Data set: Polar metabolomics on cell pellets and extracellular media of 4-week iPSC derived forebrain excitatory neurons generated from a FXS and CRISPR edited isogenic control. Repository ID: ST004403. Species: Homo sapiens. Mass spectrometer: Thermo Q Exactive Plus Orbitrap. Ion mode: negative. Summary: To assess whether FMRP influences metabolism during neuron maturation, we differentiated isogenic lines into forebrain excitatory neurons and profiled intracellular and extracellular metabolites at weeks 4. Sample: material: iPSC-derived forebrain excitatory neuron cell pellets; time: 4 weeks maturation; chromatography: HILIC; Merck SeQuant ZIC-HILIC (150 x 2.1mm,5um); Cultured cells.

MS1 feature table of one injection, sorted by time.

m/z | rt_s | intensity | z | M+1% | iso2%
135.011 | 394 | 1.4e5 | - | - | -
236.105 | 394 | 1.2e5 | - | - | -
96.984 | 394 | 9.1e4 | - | - | -
170.081 | 394 | 8.8e4 | - | - | -
137.103 | 394 | 8.2e4 | - | - | -
210.044 | 394 | 7.3e4 | - | - | -
90.026 | 394 | 6.3e4 | - | - | -
130.014 | 394 | 6.0e4 | - | - | -
97.045 | 394 | 5.5e4 | - | - | -
116.078 | 394 | 5.5e4 | - | - | -
119.072 | 395 | 2.3e5 | - | - | -
317.112 | 395 | 1.9e5 | 1 | 16 | -
221.104 | 395 | 1.5e5 | - | - | -
172.046 | 395 | 1.5e5 | - | - | -
151.061 | 395 | 1.2e5 | - | - | -
288.073 | 395 | 1.2e5 | 1 | 6 | -
238.128 | 395 | 1.0e5 | - | - | -
306.084 | 395 | 8.1e4 | - | - | -
371.110 | 395 | 7.1e4 | - | - | -
210.982 | 395 | 6.9e4 | - | - | -
203.082 | 395 | 6.6e4 | - | - | -
141.091 | 395 | 5.9e4 | - | - | -
379.087 | 395 | 5.6e4 | 1 | 10 | -
372.094 | 397 | 2.4e5 | - | - | -
391.155 | 397 | 2.1e5 | - | - | -
242.041 | 397 | 1.8e5 | 1 | 17 | -
139.006 | 397 | 9.4e4 | - | - | -
226.012 | 397 | 8.4e4 | - | - | -
326.188 | 397 | 8.0e4 | - | - | -
406.108 | 397 | 7.6e4 | - | - | -
198.954 | 397 | 6.1e4 | - | - | -
354.032 | 398 | 5.2e5 | 1 | 18 | 6
190.035 | 398 | 3.9e5 | - | - | -
114.067 | 398 | 1.5e5 | - | - | -
114.045 | 398 | 1.5e5 | - | - | -
163.039 | 398 | 1.5e5 | - | - | -
114.043 | 398 | 1.4e5 | - | - | -
171.077 | 398 | 1.4e5 | - | - | -
228.205 | 398 | 7.3e4 | - | - | -
165.018 | 398 | 7.0e4 | - | - | -
158.126 | 398 | 6.4e4 | - | - | -
411.125 | 398 | 5.4e4 | - | - | -
354.083 | 400 | 3.7e5 | 1 | 14 | -
389.143 | 400 | 2.6e5 | - | - | -
399.097 | 400 | 1.7e5 | - | - | -
218.022 | 400 | 1.0e5 | - | - | -
124.987 | 400 | 9.8e4 | - | - | -
421.079 | 400 | 9.0e4 | 1 | 27 | -
586.180 | 400 | 9.0e4 | 1 | 28 | -
119.049 | 400 | 8.4e4 | - | - | -
208.068 | 400 | 7.0e4 | - | - | -
405.105 | 401 | 2.8e5 | - | - | -
94.003 | 401 | 1.7e5 | - | - | -
265.044 | 401 | 9.1e4 | - | - | -
155.045 | 401 | 8.3e4 | - | - | -
406.903 | 401 | 8.2e4 | - | - | -
203.052 | 401 | 8.0e4 | - | - | -
141.066 | 401 | 7.8e4 | - | - | -
138.019 | 401 | 6.9e4 | - | - | -
244.120 | 401 | 5.7e4 | - | - | -
427.087 | 401 | 5.2e4 | - | - | -
283.069 | 401 | 1.8e5 | - | - | -
202.073 | 403 | 4.1e5 | - | - | -
184.062 | 403 | 3.0e5 | - | - | -
213.089 | 403 | 3.0e5 | - | - | -
119.024 | 403 | 2.7e5 | - | - | -
116.024 | 403 | 2.5e5 | - | - | -
225.089 | 403 | 2.2e5 | - | - | -
158.046 | 403 | 2.2e5 | - | - | -
114.019 | 403 | 2.1e5 | - | - | -
188.057 | 403 | 2.1e5 | - | - | -
228.089 | 403 | 2.0e5 | - | - | -
156.056 | 403 | 2.0e5 | - | - | -
183.067 | 403 | 1.9e5 | - | - | -
174.067 | 403 | 1.9e5 | - | - | -
199.062 | 403 | 1.8e5 | - | - | -
174.078 | 403 | 1.6e5 | - | - | -
138.030 | 403 | 1.6e5 | - | - | -
158.071 | 403 | 1.6e5 | - | - | -
123.019 | 403 | 1.5e5 | - | - | -
158.035 | 403 | 1.4e5 | - | - | -
142.040 | 403 | 1.4e5 | - | - | -
160.062 | 403 | 1.4e5 | - | - | -
230.104 | 403 | 1.3e5 | - | - | -
175.072 | 403 | 1.3e5 | - | - | -
162.078 | 403 | 1.3e5 | - | - | -
205.072 | 403 | 1.3e5 | - | - | -
243.100 | 403 | 1.2e5 | - | - | -
176.082 | 403 | 1.2e5 | - | - | -
155.036 | 403 | 1.2e5 | - | - | -
140.045 | 403 | 1.2e5 | - | - | -
176.046 | 403 | 1.2e5 | - | - | -
159.030 | 403 | 1.2e5 | - | - | -
169.051 | 403 | 1.2e5 | - | - | -
255.100 | 403 | 1.2e5 | - | - | -
143.035 | 403 | 1.1e5 | - | - | -
232.084 | 403 | 1.1e5 | - | - | -
182.046 | 403 | 1.1e5 | - | - | -
107.037 | 403 | 1.1e5 | - | - | -
223.073 | 403 | 1.1e5 | - | - | -
199.073 | 403 | 1.1e5 | - | - | -
135.067 | 403 | 1.1e5 | - | - | -
219.088 | 403 | 1.0e5 | - | - | -
162.030 | 403 | 1.0e5 | - | - | -
240.089 | 403 | 1.0e5 | - | - | -
220.084 | 403 | 1.0e5 | - | - | -
148.062 | 403 | 1.0e5 | - | - | -
224.094 | 403 | 1.0e5 | - | - | -
149.035 | 403 | 9.9e4 | - | - | -
180.077 | 403 | 9.7e4 | - | - | -
98.035 | 403 | 9.6e4 | - | - | -
150.055 | 403 | 9.1e4 | - | - | -
203.057 | 403 | 8.9e4 | - | - | -
218.068 | 403 | 8.8e4 | - | - | -
205.082 | 403 | 8.7e4 | - | - | -
258.099 | 403 | 8.3e4 | - | - | -
215.093 | 403 | 8.2e4 | - | - | -
176.057 | 403 | 8.1e4 | - | - | -
100.003 | 403 | 8.1e4 | - | - | -
269.116 | 403 | 7.9e4 | - | - | -
244.084 | 403 | 7.8e4 | - | - | -
217.073 | 403 | 7.6e4 | - | - | -
187.097 | 403 | 7.6e4 | - | - | -
231.088 | 403 | 7.4e4 | - | - | -
257.116 | 403 | 7.4e4 | - | - | -
189.040 | 403 | 7.3e4 | - | - | -
137.071 | 403 | 7.0e4 | - | - | -
147.055 | 403 | 6.9e4 | - | - | -
222.078 | 403 | 6.7e4 | - | - | -
264.101 | 403 | 6.5e4 | - | - | -
246.100 | 403 | 6.3e4 | - | - | -
341.172 | 403 | 6.3e4 | - | - | -
267.100 | 403 | 6.3e4 | - | - | -
254.105 | 403 | 6.2e4 | - | - | -
226.109 | 403 | 6.1e4 | - | - | -
227.093 | 403 | 5.9e4 | - | - | -
235.074 | 403 | 5.9e4 | - | - | -
155.107 | 403 | 5.5e4 | - | - | -
259.095 | 403 | 5.5e4 | - | - | -
240.100 | 403 | 5.5e4 | - | - | -
153.066 | 403 | 5.4e4 | - | - | -
113.060 | 403 | 5.2e4 | - | - | -
429.152 | 404 | 7.6e4 | 1 | 17 | -
107.049 | 404 | 5.9e4 | - | - | -
126.904 | 404 | 5.2e4 | - | - | -
232.028 | 404 | 7.5e4 | - | - | -
176.071 | 405 | 6.7e4 | - | - | -
136.990 | 405 | 5.9e4 | - | - | -
174.954 | 407 | 8.4e4 | - | - | -
206.030 | 408 | 1.6e5 | - | - | -
151.039 | 408 | 6.4e4 | - | - | -
165.019 | 408 | 5.9e4 | - | - | -
123.044 | 410 | 9.9e4 | - | - | -
218.104 | 410 | 6.1e4 | - | - | -
347.026 | 411 | 1.7e5 | - | - | -
90.970 | 411 | 1.1e5 | - | - | -
185.118 | 411 | 7.5e4 | - | - | -
206.046 | 411 | 5.6e4 | - | - | -
99.044 | 411 | 5.4e4 | - | - | -
114.019 | 413 | 1.6e5 | - | - | -
164.115 | 413 | 6.1e4 | - | - | -
209.030 | 414 | 6.6e4 | - | - | -
122.966 | 414 | 6.6e4 | - | - | -
194.939 | 414 | 6.6e4 | - | - | -
287.052 | 415 | 3.0e5 | - | - | -
74.992 | 415 | 9.1e4 | - | - | -
149.071 | 415 | 5.3e4 | - | - | -
139.975 | 415 | 5.3e4 | - | - | -
327.057 | 417 | 1.7e5 | 1 | 17 | -
162.959 | 417 | 1.6e5 | - | - | -
222.098 | 417 | 1.1e5 | - | - | -
80.010 | 417 | 9.3e4 | - | - | -
228.932 | 417 | 6.7e4 | - | - | -
141.091 | 417 | 6.0e4 | - | - | -
94.003 | 420 | 1.2e5 | - | - | -
159.030 | 420 | 9.9e4 | - | - | -
199.073 | 420 | 8.7e4 | - | - | -
76.003 | 420 | 8.5e4 | - | - | -
217.073 | 420 | 8.2e4 | - | - | -
185.046 | 420 | 7.9e4 | - | - | -
188.093 | 420 | 7.2e4 | - | - | -
223.074 | 420 | 7.2e4 | - | - | -
148.062 | 420 | 7.1e4 | - | - | -
182.046 | 420 | 7.0e4 | - | - | -
137.046 | 420 | 6.8e4 | - | - | -
123.901 | 420 | 6.1e4 | - | - | -
218.068 | 420 | 6.1e4 | - | - | -
197.083 | 420 | 5.5e4 | - | - | -
118.004 | 420 | 5.2e4 | - | - | -
180.957 | 421 | 5.7e4 | - | - | -
196.074 | 423 | 2.0e5 | - | - | -
252.936 | 423 | 6.0e4 | - | - | -
254.934 | 423 | 5.6e4 | - | - | -
269.962 | 423 | 5.2e4 | - | - | -
257.819 | 423 | 1.2e5 | - | - | -
255.822 | 423 | 1.1e5 | - | - | -
167.020 | 424 | 1.1e5 | - | - | -
146.081 | 424 | 8.2e4 | - | - | -
140.918 | 424 | 7.6e4 | - | - | -
142.916 | 424 | 7.0e4 | - | - | -
